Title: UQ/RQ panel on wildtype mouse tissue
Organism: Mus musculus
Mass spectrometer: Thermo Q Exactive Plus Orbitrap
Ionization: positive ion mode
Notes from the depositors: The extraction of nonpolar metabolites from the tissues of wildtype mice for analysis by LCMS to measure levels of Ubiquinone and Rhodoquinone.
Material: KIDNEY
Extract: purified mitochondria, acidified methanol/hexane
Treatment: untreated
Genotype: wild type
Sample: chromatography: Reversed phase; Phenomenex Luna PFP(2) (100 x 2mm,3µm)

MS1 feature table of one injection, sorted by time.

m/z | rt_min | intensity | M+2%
839.522 | 0.33 | 6.9e4 | -
882.492 | 0.33 | 3.8e4 | -
859.534 | 0.34 | 8.6e4 | -
874.500 | 0.34 | 4.2e4 | -
914.578 | 0.34 | 3.8e4 | -
845.548 | 0.34 | 3.4e4 | -
769.010 | 0.34 | 3.4e4 | -
817.732 | 0.35 | 7.5e4 | -
859.524 | 0.35 | 1.0e5 | -
824.471 | 0.35 | 8.3e4 | -
864.609 | 0.35 | 7.2e4 | -
878.564 | 0.35 | 4.9e4 | -
842.596 | 0.35 | 3.8e4 | -
925.746 | 0.35 | 3.8e4 | -
765.626 | 0.35 | 3.3e4 | -
860.520 | 0.36 | 5.9e4 | -
926.543 | 0.36 | 4.6e4 | -
903.582 | 0.36 | 4.3e4 | -
890.606 | 0.36 | 6.4e4 | -
935.531 | 0.36 | 3.7e4 | -
850.494 | 0.37 | 4.2e4 | -
823.619 | 0.37 | 3.6e4 | -
749.532 | 0.37 | 4.5e4 | -
799.539 | 0.37 | 1.1e5 | -
865.599 | 0.37 | 4.6e4 | -
867.479 | 0.37 | 4.1e4 | -
908.524 | 0.38 | 4.3e4 | -
927.524 | 0.38 | 4.2e4 | -
882.489 | 0.38 | 3.5e4 | -
674.592 | 0.38 | 3.4e4 | -
681.597 | 0.38 | 3.4e4 | -
860.512 | 0.38 | 4.9e4 | -
659.748 | 0.38 | 4.2e4 | -
890.455 | 0.38 | 5.2e4 | -
689.101 | 0.38 | 3.5e4 | -
870.488 | 0.39 | 4.1e4 | -
769.010 | 0.39 | 3.6e4 | -
674.254 | 0.39 | 3.6e4 | -
860.501 | 0.39 | 5.5e4 | -
600.504 | 0.39 | 4.9e4 | -
914.573 | 0.39 | 3.8e4 | -
674.424 | 0.39 | 3.5e4 | -
859.538 | 0.39 | 9.7e4 | -
623.064 | 0.39 | 3.6e4 | -
630.397 | 0.39 | 3.2e4 | -
699.839 | 0.39 | 3.8e4 | -
864.610 | 0.39 | 6.8e4 | -
935.539 | 0.39 | 4.0e4 | -
903.570 | 0.40 | 4.6e4 | -
652.417 | 0.40 | 3.5e4 | -
908.531 | 0.40 | 5.2e4 | -
925.510 | 0.40 | 6.9e4 | -
850.488 | 0.40 | 4.6e4 | -
860.514 | 0.40 | 4.9e4 | -
850.508 | 0.40 | 4.3e4 | -
773.598 | 0.40 | 3.6e4 | -
944.492 | 0.41 | 3.3e4 | -
874.502 | 0.41 | 4.4e4 | -
765.529 | 0.42 | 5.0e4 | -
874.489 | 0.42 | 4.2e4 | -
826.479 | 0.42 | 3.8e4 | -
859.528 | 0.42 | 9.4e4 | -
829.547 | 0.42 | 6.2e4 | -
931.591 | 0.42 | 4.2e4 | -
802.561 | 0.42 | 3.4e4 | -
863.582 | 0.42 | 7.1e4 | -
877.549 | 0.42 | 6.3e4 | -
886.544 | 0.42 | 6.1e4 | -
958.525 | 0.42 | 3.4e4 | -
862.640 | 0.43 | 5.4e4 | -
860.506 | 0.43 | 4.6e4 | -
765.520 | 0.43 | 5.3e4 | -
866.472 | 0.43 | 5.0e4 | -
841.581 | 0.43 | 5.6e4 | -
863.591 | 0.43 | 5.5e4 | -
834.247 | 0.43 | 3.7e4 | -
799.532 | 0.44 | 9.3e4 | -
881.603 | 0.44 | 9.0e4 | -
765.627 | 0.44 | 4.4e4 | -
878.562 | 0.44 | 4.8e4 | -
890.590 | 0.44 | 6.5e4 | -
858.735 | 0.44 | 5.9e4 | -
749.532 | 0.45 | 5.5e4 | -
831.702 | 0.45 | 4.8e4 | -
769.009 | 0.45 | 4.5e4 | -
829.550 | 0.45 | 6.4e4 | -
792.834 | 0.45 | 6.4e4 | -
886.548 | 0.45 | 5.3e4 | -
773.609 | 0.45 | 5.3e4 | -
934.528 | 0.45 | 4.0e4 | -
644.498 | 0.45 | 3.2e4 | -
775.542 | 0.45 | 1.1e5 | -
769.850 | 0.45 | 9.7e4 | -
817.733 | 0.46 | 1.1e5 | -
764.512 | 0.46 | 8.2e4 | -
834.260 | 0.46 | 3.7e4 | -
878.571 | 0.46 | 4.9e4 | -
839.636 | 0.46 | 7.2e4 | -
841.579 | 0.46 | 5.4e4 | -
702.543 | 0.46 | 6.4e4 | -
857.552 | 0.46 | 6.3e4 | -
824.478 | 0.46 | 5.7e4 | -
863.612 | 0.47 | 5.1e4 | -
849.616 | 0.47 | 5.0e4 | -
856.558 | 0.47 | 9.5e4 | -
976.772 | 0.47 | 8.8e4 | -
824.612 | 0.47 | 8.6e4 | -
833.716 | 0.47 | 6.5e4 | -
688.515 | 0.47 | 4.2e4 | -
769.094 | 0.47 | 3.9e4 | -
722.609 | 0.47 | 1.1e5 | -
865.602 | 0.47 | 1.1e5 | -
773.616 | 0.47 | 6.3e4 | -
749.519 | 0.47 | 5.1e4 | -
848.618 | 0.47 | 1.1e5 | -
700.527 | 0.47 | 8.9e4 | -
731.608 | 0.48 | 1.2e5 | -
803.687 | 0.48 | 8.5e4 | -
912.743 | 0.48 | 8.3e4 | -
799.664 | 0.48 | 7.3e4 | -
706.544 | 0.48 | 7.3e4 | -
827.699 | 0.48 | 5.3e4 | -
672.525 | 0.48 | 3.7e4 | -
858.728 | 0.48 | 1.1e5 | -
855.567 | 0.48 | 1.0e5 | -
765.619 | 0.48 | 8.5e4 | -
952.771 | 0.48 | 8.1e4 | -
800.620 | 0.48 | 8.1e4 | -
705.582 | 0.48 | 6.0e4 | -
739.540 | 0.48 | 6.0e4 | -
802.565 | 0.48 | 5.8e4 | -
620.434 | 0.48 | 5.3e4 | -
974.759 | 0.48 | 5.0e4 | -
634.448 | 0.48 | 4.9e4 | -
678.473 | 0.48 | 4.2e4 | -
735.711 | 0.48 | 3.8e4 | -
886.731 | 0.48 | 1.1e5 | -
793.896 | 0.48 | 7.1e4 | -
863.622 | 0.48 | 7.1e4 | -
758.854 | 0.48 | 5.3e4 | -
850.627 | 0.48 | 4.9e4 | -
792.829 | 0.48 | 1.1e5 | -
753.566 | 0.48 | 1.0e5 | -
635.540 | 0.48 | 9.2e4 | -
884.748 | 0.48 | 7.9e4 | -
652.413 | 0.48 | 5.5e4 | -
769.263 | 0.48 | 1.1e5 | -
775.550 | 0.49 | 1.2e5 | -
881.585 | 0.49 | 6.5e4 | -
608.385 | 0.49 | 5.4e4 | -
989.657 | 0.49 | 4.6e4 | -
831.696 | 0.49 | 3.5e4 | -
838.629 | 0.49 | 1.2e5 | -
757.555 | 0.49 | 8.0e4 | -
857.531 | 0.49 | 7.5e4 | -
913.572 | 0.49 | 5.3e4 | -
867.473 | 0.49 | 3.9e4 | -
822.457 | 0.50 | 8.5e4 | -
731.614 | 0.50 | 7.8e4 | -
739.551 | 0.50 | 4.1e4 | -
860.515 | 0.50 | 4.0e4 | -
876.550 | 0.50 | 9.9e4 | -
869.478 | 0.50 | 8.8e4 | -
792.277 | 0.50 | 5.9e4 | -
925.509 | 0.50 | 4.8e4 | -
839.535 | 0.50 | 4.4e4 | -
890.579 | 0.50 | 4.4e4 | -
942.485 | 0.50 | 4.4e4 | -
866.467 | 0.50 | 3.3e4 | -
840.577 | 0.50 | 1.1e5 | -
823.476 | 0.50 | 5.5e4 | -
824.475 | 0.50 | 5.5e4 | -
892.513 | 0.50 | 5.3e4 | -
930.611 | 0.50 | 1.0e5 | -
885.541 | 0.50 | 1.0e5 | -
858.504 | 0.50 | 7.2e4 | -
913.585 | 0.50 | 6.9e4 | -
765.626 | 0.50 | 4.4e4 | -
749.520 | 0.50 | 6.1e4 | -
773.621 | 0.50 | 3.8e4 | -
926.543 | 0.50 | 3.5e4 | -
838.547 | 0.51 | 1.2e5 | -
720.297 | 0.51 | 4.1e4 | -
984.690 | 0.51 | 8.4e4 | -
636.329 | 0.51 | 7.4e4 | -
615.229 | 0.51 | 5.3e4 | -
997.366 | 0.51 | 4.6e4 | -
760.881 | 0.51 | 3.7e4 | -
962.625 | 0.51 | 3.3e4 | -
634.861 | 0.52 | 5.6e4 | -
913.576 | 0.52 | 5.2e4 | -
988.638 | 0.52 | 4.6e4 | -
991.346 | 0.52 | 4.5e4 | -
774.552 | 0.52 | 1.0e5 | -
775.233 | 0.52 | 5.0e4 | -
978.617 | 0.52 | 4.0e4 | -
882.963 | 0.52 | 3.8e4 | -
791.215 | 0.52 | 5.0e4 | -
931.597 | 0.52 | 4.4e4 | -
958.666 | 0.52 | 4.6e4 | -
